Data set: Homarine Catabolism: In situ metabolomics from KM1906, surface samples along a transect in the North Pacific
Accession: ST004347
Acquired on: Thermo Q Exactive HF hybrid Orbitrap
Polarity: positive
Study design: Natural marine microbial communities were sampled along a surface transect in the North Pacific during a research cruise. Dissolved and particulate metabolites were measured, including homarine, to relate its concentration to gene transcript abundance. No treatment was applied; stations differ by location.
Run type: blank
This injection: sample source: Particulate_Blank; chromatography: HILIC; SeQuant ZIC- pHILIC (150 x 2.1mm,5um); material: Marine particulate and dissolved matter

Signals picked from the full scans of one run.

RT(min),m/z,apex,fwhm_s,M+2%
17.87,118.123,4.6e4,97,-
17.87,314.147,2.5e4,7,-
17.88,368.098,3.7e4,29,-
17.88,411.989,3.1e4,9,-
17.88,229.199,3.0e4,9,-
17.88,289.984,2.9e4,18,-
17.88,208.127,2.7e4,6,-
17.88,102.029,2.4e4,6,-
17.90,121.966,3.4e4,16,-
17.90,226.034,3.0e4,16,-
17.90,142.123,3.0e4,14,-
17.90,97.001,2.9e4,5,-
17.90,116.953,2.9e4,8,-
17.91,60.058,9.5e4,10,-
17.91,177.026,3.3e4,19,-
17.91,543.941,3.2e4,6,-
17.91,453.975,2.8e4,9,-
17.93,171.138,3.1e4,9,-
17.93,167.107,3.0e4,15,-
17.93,115.558,2.9e4,10,-
17.95,185.058,2.6e4,4,-
17.95,155.107,2.5e4,14,-
17.96,355.935,2.9e4,14,-
17.98,201.021,4.0e4,13,-
17.98,242.996,3.1e4,13,-
17.98,360.180,2.8e4,12,-
17.98,243.031,2.4e4,6,-
17.98,83.011,2.4e4,6,-
17.99,81.521,2.6e4,12,-
18.01,161.013,3.2e4,14,-
18.01,141.014,3.1e4,21,-
18.01,183.033,2.8e4,16,-
18.01,137.056,2.6e4,5,-
18.01,144.138,2.6e4,12,-
18.01,353.982,2.6e4,4,-
18.01,84.019,2.5e4,5,-
18.02,336.326,3.4e4,22,-
18.02,74.531,3.3e4,15,-
18.02,208.967,2.9e4,17,-
18.02,228.232,2.7e4,14,-
18.04,136.997,3.7e4,20,-
18.04,130.086,3.2e4,14,-
18.04,121.966,3.0e4,5,-
18.04,212.939,3.0e4,7,-
18.04,497.919,2.8e4,11,-
18.05,227.024,3.1e4,21,-
18.05,167.062,2.9e4,14,-
18.07,118.123,4.4e4,27,-
18.07,97.065,3.0e4,9,-
18.07,179.054,3.0e4,31,-
18.07,111.541,2.8e4,5,-
18.08,360.180,3.6e4,5,-
18.08,262.050,3.4e4,14,-
18.08,73.066,3.2e4,18,-
18.08,523.896,3.1e4,9,-
18.11,343.296,4.4e4,48,-
18.11,502.916,3.1e4,10,-
18.11,120.056,3.1e4,15,-
18.11,167.013,2.6e4,26,-
18.13,397.972,3.1e4,13,-
18.13,192.062,2.8e4,15,-
18.16,136.062,4.2e4,14,-
18.16,118.986,3.2e4,13,-
18.16,122.097,3.1e4,19,-
18.16,120.973,3.0e4,29,-
18.16,628.909,2.7e4,6,-
18.17,160.181,4.9e4,18,-
18.17,424.264,4.6e4,16,-
18.17,647.885,3.3e4,18,-
18.17,101.060,2.8e4,21,-
18.17,353.982,2.7e4,13,-
18.17,213.972,2.7e4,19,-
18.19,261.006,3.8e4,24,-
18.19,69.045,3.2e4,19,-
18.19,226.034,2.8e4,14,-
18.20,121.966,3.1e4,23,-
18.20,211.097,2.9e4,17,-
18.20,159.975,2.7e4,10,-
18.20,212.165,2.7e4,5,-
18.20,153.091,2.4e4,4,-
18.22,398.968,3.7e4,34,-
18.22,411.990,3.2e4,8,-
18.22,115.558,3.0e4,9,-
18.22,503.912,2.9e4,5,-
18.23,229.199,3.9e4,12,-
18.23,84.056,3.7e4,21,-
18.23,99.067,3.0e4,24,-
18.25,230.140,3.2e4,14,-
18.25,127.017,2.9e4,9,-
18.25,178.058,2.4e4,5,-
18.26,177.026,3.3e4,17,-
18.26,153.033,3.1e4,15,-
18.26,648.887,2.9e4,7,-
18.28,243.017,4.0e4,29,-
18.28,178.023,3.5e4,56,-
18.28,93.041,2.5e4,8,-
18.29,83.039,4.0e4,30,-
18.29,241.155,3.6e4,45,-
18.29,134.964,2.4e4,6,-
18.31,116.071,3.7e4,94,-
18.31,123.112,3.6e4,11,-
18.31,174.994,3.3e4,9,-
18.31,649.884,3.0e4,25,-
18.34,350.017,4.3e4,19,-
18.34,184.130,4.2e4,30,-
18.34,102.536,2.9e4,6,-
18.34,212.938,2.9e4,11,-
18.35,60.058,8.3e4,17,-
18.35,98.985,3.1e4,8,-
18.35,239.964,2.9e4,16,-
18.35,225.038,2.5e4,8,-
18.37,145.028,4.9e4,44,-
18.37,183.078,3.3e4,18,-
18.37,452.928,2.6e4,12,-
18.38,95.546,5.7e4,36,-
18.38,144.139,3.3e4,18,-
18.38,497.919,3.2e4,16,-
18.38,227.024,2.9e4,11,-
18.40,123.394,4.0e4,33,-
18.40,253.953,2.9e4,5,-
18.40,503.913,2.8e4,5,-
18.41,97.077,3.6e4,73,-
18.41,153.033,3.4e4,33,-
18.41,183.034,3.1e4,28,-
18.41,143.003,2.9e4,7,-
18.41,103.552,2.7e4,18,-
18.43,191.957,3.4e4,17,-
18.43,102.029,2.8e4,32,-
18.43,230.140,2.7e4,8,-
18.45,248.123,6.3e4,28,-
18.45,89.072,3.9e4,35,-
18.45,543.942,3.8e4,50,-
18.45,229.117,3.1e4,15,-
18.45,226.034,3.0e4,19,-
18.45,89.108,2.4e4,7,-
18.46,109.102,3.3e4,29,-
18.46,175.990,2.8e4,24,-
18.46,201.002,2.6e4,12,-
18.46,138.106,2.4e4,21,-
18.48,142.048,4.7e4,11,-
18.48,104.050,3.1e4,12,-
18.49,106.038,4.0e4,15,-
18.49,228.019,3.8e4,92,-
18.49,201.021,3.1e4,16,-
18.49,502.915,3.0e4,18,-
18.49,141.014,2.9e4,49,-
18.49,97.001,2.4e4,10,-
18.51,171.138,3.6e4,15,-
18.51,87.056,3.0e4,16,-
18.51,169.046,2.7e4,17,-
18.52,99.988,4.5e4,38,-
18.52,424.264,3.0e4,17,-
18.54,137.056,4.5e4,15,-
18.54,401.879,3.7e4,16,-
18.54,229.199,3.2e4,11,-
18.54,116.953,3.1e4,20,-
18.54,115.060,2.8e4,14,-
18.55,95.061,8.5e4,11,-
18.55,96.056,6.0e4,11,-
18.55,320.109,5.6e4,24,-
18.55,85.052,5.0e4,11,-
18.55,120.056,4.7e4,18,-
18.55,159.022,4.3e4,5,-
18.55,102.536,2.7e4,7,-
18.57,111.056,4.6e4,15,-
18.57,84.064,4.3e4,24,-
18.57,84.056,4.1e4,49,-
18.57,99.971,3.4e4,13,-
18.57,110.060,3.1e4,24,-
18.58,227.509,4.5e4,48,-
18.58,199.181,3.7e4,16,-
18.58,183.994,3.4e4,26,-
18.58,161.013,3.1e4,28,-
18.58,74.531,2.4e4,24,-
18.60,60.058,9.0e4,13,-
18.60,99.067,4.5e4,30,-
18.60,183.078,4.5e4,12,-
18.60,339.265,3.4e4,18,-
18.60,242.996,2.9e4,10,-
18.60,133.967,2.5e4,14,-
18.61,324.077,4.6e4,11,-
18.61,398.968,3.5e4,5,-
18.61,181.123,3.4e4,16,-
18.61,93.041,3.3e4,6,-
18.63,337.899,1.0e5,14,-
18.63,368.098,2.8e4,5,-
18.64,83.018,8.9e4,94,-
18.64,131.118,3.8e4,29,-
18.64,115.558,3.3e4,7,-
18.64,130.086,3.1e4,28,-
18.64,167.062,2.7e4,5,-
18.66,400.896,9.5e4,15,-
18.66,165.064,9.2e4,14,-
18.66,327.001,3.7e4,28,-
18.66,243.017,3.7e4,8,-
18.66,424.895,3.2e4,14,-
18.66,126.021,3.1e4,5,-
18.66,215.164,2.8e4,6,-
18.66,142.123,2.7e4,5,-
18.67,83.038,6.9e4,34,-
